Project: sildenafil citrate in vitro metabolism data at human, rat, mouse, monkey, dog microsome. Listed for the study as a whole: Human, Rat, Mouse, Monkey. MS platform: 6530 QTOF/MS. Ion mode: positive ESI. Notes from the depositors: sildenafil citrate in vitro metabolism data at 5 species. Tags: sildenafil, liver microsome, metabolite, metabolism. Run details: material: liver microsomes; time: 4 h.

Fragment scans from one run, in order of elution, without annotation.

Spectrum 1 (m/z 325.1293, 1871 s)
101.022 (141) 101.070 (159) 106.935 (147) 113.940 (211) 160.956 (199) 163.031 (192) 170.926 (165) 173.130 (169) 180.940 (293) 192.881 (196) 202.906 (999) 222.921 (210) 245.122 (263) 262.889 (155)

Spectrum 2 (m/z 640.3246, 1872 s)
100.047 (999) 120.079 (97) 131.115 (272) 136.059 (315) 137.049 (79) 169.117 (73) 176.192 (90) 235.095 (132) 253.092 (83) 350.830 (89) 428.052 (86) 440.796 (82) 501.817 (83) 543.797 (94)

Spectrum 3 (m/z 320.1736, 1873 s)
100.047 (999) 112.969 (301) 121.060 (171) 122.943 (151) 130.879 (136) 135.911 (128) 142.916 (362) 149.945 (149) 159.084 (136) 170.066 (241) 182.906 (148) 189.051 (145) 202.030 (287) 240.913 (261)

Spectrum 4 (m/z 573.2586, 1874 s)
139.039 (17) 229.129 (13) 241.118 (34) 253.107 (34) 271.115 (62) 289.119 (16) 296.759 (22) 327.142 (30) 343.141 (218) 344.143 (141) 345.152 (23) 501.235 (146) 502.229 (21) 573.256 (999)

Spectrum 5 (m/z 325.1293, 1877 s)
127.903 (129) 128.958 (999) 136.914 (612) 166.089 (255) 170.969 (446) 174.927 (246) 175.871 (369) 180.894 (147) 193.884 (386) 196.966 (129) 202.909 (535) 209.851 (198) 210.879 (214) 220.919 (180)

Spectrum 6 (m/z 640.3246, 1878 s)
100.047 (999) 111.083 (368) 112.072 (148) 123.046 (247) 136.065 (194) 155.079 (136) 159.078 (141) 178.102 (278) 211.079 (166) 363.187 (194) 381.843 (199) 410.040 (265) 554.342 (247) 587.277 (227)

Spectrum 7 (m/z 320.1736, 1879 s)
100.047 (999) 104.108 (465) 115.045 (312) 130.045 (394) 131.082 (383) 140.908 (342) 153.960 (375) 155.024 (457) 157.954 (223) 160.956 (547) 169.110 (269) 188.924 (403) 202.906 (278) 262.904 (226)

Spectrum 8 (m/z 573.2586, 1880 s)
251.120 (14) 253.103 (19) 267.877 (21) 271.114 (28) 289.127 (34) 343.141 (236) 344.140 (58) 345.132 (38) 485.205 (22) 501.239 (131) 502.244 (49) 519.221 (16) 529.201 (18) 573.255 (999)

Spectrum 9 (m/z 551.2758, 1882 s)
123.039 (290) 123.080 (311) 142.964 (408) 177.010 (442) 178.962 (315) 186.926 (231) 197.074 (226) 220.066 (312) 253.014 (287) 272.968 (734) 277.141 (999) 319.185 (238) 365.124 (260) 534.288 (323)

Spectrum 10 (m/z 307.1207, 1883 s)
118.038 (190) 132.909 (174) 133.065 (468) 134.003 (231) 146.036 (999) 147.038 (228) 161.060 (457) 162.058 (173) 174.031 (592) 189.055 (849) 202.028 (760) 203.028 (185) 217.055 (945) 218.057 (213)

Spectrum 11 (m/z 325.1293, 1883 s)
100.952 (333) 102.059 (579) 105.069 (970) 111.008 (403) 133.047 (319) 144.912 (359) 169.848 (327) 184.898 (999) 186.922 (843) 191.878 (333) 202.913 (423) 220.921 (946) 221.900 (332) 246.867 (455)

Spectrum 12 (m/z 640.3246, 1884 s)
100.046 (999) 123.052 (219) 171.064 (179) 253.129 (119) 271.118 (250) 285.141 (134) 293.089 (271) 312.042 (195) 350.072 (120) 379.035 (310) 432.242 (200) 511.273 (113) 512.321 (171) 608.281 (112)
